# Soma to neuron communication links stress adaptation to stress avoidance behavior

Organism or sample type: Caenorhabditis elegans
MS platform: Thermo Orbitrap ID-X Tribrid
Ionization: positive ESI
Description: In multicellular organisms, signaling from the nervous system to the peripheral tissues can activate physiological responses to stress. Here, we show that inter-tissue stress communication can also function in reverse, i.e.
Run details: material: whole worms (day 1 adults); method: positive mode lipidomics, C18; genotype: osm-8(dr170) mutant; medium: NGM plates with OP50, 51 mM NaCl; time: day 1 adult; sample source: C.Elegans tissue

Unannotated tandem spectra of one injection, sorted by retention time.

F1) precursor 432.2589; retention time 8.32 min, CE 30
66.5467 16
74.0963 26
82.1316 18
88.1120 100
96.1557 19
105.7583 19
112.6889 21
161.4033 21
162.6668 25
215.2877 19
249.9267 20

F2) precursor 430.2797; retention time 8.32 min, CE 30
67.1449 22
71.3785 21
88.1121 100
149.3544 25
176.3552 23
259.0497 22
280.5177 21

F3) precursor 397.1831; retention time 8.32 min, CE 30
55.0657 85
59.0602 99
148.0332 100
163.1258 91

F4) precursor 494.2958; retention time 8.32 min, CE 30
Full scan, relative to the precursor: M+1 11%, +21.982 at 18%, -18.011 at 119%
56.5176 68
58.6378 83
59.0603 82
84.9877 76
108.7032 100
109.3582 73
121.6074 78
130.2013 76
445.9945 82

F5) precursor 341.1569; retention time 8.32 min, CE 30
52.0963 72
56.3294 73
70.1416 77
74.1648 66
112.9079 82
166.1979 69
176.5920 81
223.4799 69
341.1551 100

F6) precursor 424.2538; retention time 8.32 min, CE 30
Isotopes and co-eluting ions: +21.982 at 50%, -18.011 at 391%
89.0598 100
92.2520 81
100.5395 70
363.4123 79

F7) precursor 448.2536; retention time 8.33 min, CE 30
59.0604 16
88.1117 100
99.0444 16
130.9609 11

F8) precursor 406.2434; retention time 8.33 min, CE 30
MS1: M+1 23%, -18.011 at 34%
52.5858 30
88.1120 100
97.0652 42

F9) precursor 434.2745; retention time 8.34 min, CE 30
52.0171 49
60.0807 46
74.0967 57
81.9930 43
88.1120 100
123.0807 73

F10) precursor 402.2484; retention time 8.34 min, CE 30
54.8831 27
77.5299 29
88.1121 100
118.4450 30
136.7056 28
263.9841 27

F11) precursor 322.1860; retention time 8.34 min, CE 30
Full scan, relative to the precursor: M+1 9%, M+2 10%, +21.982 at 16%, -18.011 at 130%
55.9881 83
75.0330 83
84.8662 100
256.8713 95

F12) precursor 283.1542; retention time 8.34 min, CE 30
51.5147 84
53.2069 84
80.8212 94
87.9597 93
211.6260 100

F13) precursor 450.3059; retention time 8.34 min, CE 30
59.0607 42
60.0810 45
79.8840 29
88.1120 100
224.8126 29

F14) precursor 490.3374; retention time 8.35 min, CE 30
59.0605 37
74.0960 30
88.1120 100
113.0609 28
211.8325 27
247.9019 26

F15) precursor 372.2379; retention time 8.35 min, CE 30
56.9491 20
64.7062 18
88.1120 100
264.7320 23

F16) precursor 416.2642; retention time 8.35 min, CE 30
88.1119 100
89.9364 24
243.8651 25
245.8169 23

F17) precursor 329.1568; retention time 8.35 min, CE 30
80.0232 82
83.9184 87
97.9590 100
213.9615 89
272.9751 91
291.3342 80

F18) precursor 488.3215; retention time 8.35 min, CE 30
88.1118 100
110.1318 26
124.9347 26
168.0024 23
383.1954 28
384.1567 25

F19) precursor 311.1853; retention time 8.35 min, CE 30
57.2349 98
59.8661 92
210.3156 91
222.4144 100
263.3322 92

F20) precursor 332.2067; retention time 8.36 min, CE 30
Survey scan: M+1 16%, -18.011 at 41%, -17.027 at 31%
52.1518 77
56.0168 81
67.4264 79
88.1118 100
120.4460 75
145.4359 81
320.8553 91

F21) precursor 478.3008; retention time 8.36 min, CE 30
59.0602 12
88.1119 100
101.5646 10
112.3295 10
469.4126 13

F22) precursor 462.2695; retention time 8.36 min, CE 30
59.0603 42
88.1122 100
102.1278 57
364.8687 37
402.2024 34
418.8545 32

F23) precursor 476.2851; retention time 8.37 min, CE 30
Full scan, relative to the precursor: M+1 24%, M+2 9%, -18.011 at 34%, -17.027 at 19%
54.0189 92
54.1938 86
59.0604 90
73.8600 86
86.2207 96
88.3438 85
109.1021 100
114.7854 87

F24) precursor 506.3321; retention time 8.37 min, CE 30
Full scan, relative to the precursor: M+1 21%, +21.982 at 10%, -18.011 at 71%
88.1121 100
94.9752 29
101.1206 40

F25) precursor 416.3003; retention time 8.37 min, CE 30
52.3937 36
72.4738 37
88.1118 100
89.6033 36
97.1366 33
129.7584 33

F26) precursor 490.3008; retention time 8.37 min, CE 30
59.0604 34
88.1120 100
98.0498 21
470.5616 21

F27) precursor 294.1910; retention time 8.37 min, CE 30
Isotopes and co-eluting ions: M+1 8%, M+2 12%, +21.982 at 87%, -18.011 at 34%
68.1438 87
68.5373 76
81.3942 100
108.5491 83
153.2293 89
174.5610 77
248.8422 83
255.0530 91

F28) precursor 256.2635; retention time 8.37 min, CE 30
72.0280 15
115.0795 18
186.8987 18
217.8388 16
224.9052 16
256.2639 100

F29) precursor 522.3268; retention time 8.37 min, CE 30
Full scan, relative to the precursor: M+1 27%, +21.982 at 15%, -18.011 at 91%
77.9653 72
88.1122 100
323.0278 88
393.7432 67
415.0464 74

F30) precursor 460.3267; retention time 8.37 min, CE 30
59.0603 35
74.9465 34
88.1120 100
102.1274 45
119.0852 72
159.0657 63
261.2270 33
263.9948 31
383.3167 56

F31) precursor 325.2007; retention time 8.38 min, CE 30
64.5253 83
191.7893 87
248.4098 100
279.0294 91

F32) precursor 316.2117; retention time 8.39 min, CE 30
111.0445 90
186.0605 93
262.9611 100
291.6823 99
316.2073 100

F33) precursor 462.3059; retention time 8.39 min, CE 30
59.0607 42
88.1118 100
97.0649 49
102.1277 55
194.2186 41

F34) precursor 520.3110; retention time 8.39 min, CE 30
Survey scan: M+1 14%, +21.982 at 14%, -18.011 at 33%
62.9227 72
88.1116 100
97.0647 80
196.9942 61

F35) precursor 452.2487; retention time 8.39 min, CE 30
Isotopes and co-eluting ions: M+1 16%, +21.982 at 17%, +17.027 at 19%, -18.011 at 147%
57.4205 49
85.3021 49
85.5868 65
89.0599 64
133.0858 54
239.1494 100

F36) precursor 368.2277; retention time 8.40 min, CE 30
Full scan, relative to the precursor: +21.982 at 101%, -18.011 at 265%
88.1121 100
128.1159 94
210.0964 89
213.8676 97

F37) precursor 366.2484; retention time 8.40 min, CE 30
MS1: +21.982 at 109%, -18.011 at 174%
56.5265 98
94.2286 96
154.6112 92
160.6234 100
203.5415 99

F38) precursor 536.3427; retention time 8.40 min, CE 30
59.0602 100
79.0497 62
95.0845 70
391.9372 71

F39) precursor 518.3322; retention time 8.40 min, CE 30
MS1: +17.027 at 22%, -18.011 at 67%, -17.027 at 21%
59.0602 68
88.1120 100
106.9702 51
252.7424 54
275.0000 52

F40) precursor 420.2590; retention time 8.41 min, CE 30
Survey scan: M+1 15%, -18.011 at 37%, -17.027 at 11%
59.0604 100
65.6919 57
88.1120 48

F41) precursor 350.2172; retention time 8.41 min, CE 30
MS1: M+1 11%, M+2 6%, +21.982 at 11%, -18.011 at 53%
76.0604 75
95.0050 61
97.0650 100
326.1933 75

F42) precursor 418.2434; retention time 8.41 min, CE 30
59.0604 51
88.1115 100
102.1274 60
105.9155 45
158.0387 44
264.2977 56

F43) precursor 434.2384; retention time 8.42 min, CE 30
59.0602 68
88.1123 100
123.0814 50
208.0060 52
248.0523 49
378.1045 58
429.9813 45

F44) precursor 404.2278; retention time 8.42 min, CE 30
88.1120 100
250.8932 38
311.8916 38
359.3179 38

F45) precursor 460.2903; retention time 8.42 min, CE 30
80.0208 44
88.1121 96
119.0853 89
159.0655 91
330.6665 45
383.3166 100
431.5121 51

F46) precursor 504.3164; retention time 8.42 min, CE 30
73.0044 45
88.1119 100
147.1740 39
188.0712 46
395.8173 44

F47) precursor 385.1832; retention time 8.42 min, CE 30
59.0604 77
88.1118 61
97.0646 100
102.1276 59
109.0648 85
123.0417 61
137.0570 61
197.7804 56
292.8617 54

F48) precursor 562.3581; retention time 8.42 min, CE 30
88.1119 100
89.1247 51
113.0596 73
139.1131 57
171.8311 58
314.2814 50

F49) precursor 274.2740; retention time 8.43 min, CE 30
57.0481 18
111.0435 21
113.0595 20
193.1231 23
239.1262 28
274.2745 100

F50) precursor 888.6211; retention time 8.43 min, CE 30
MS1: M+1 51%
184.0731 100
830.5767 6

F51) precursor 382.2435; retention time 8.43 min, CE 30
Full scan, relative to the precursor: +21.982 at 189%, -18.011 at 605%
72.7808 90
86.4648 87
123.0226 91
150.2956 100
166.1905 98
213.7185 96
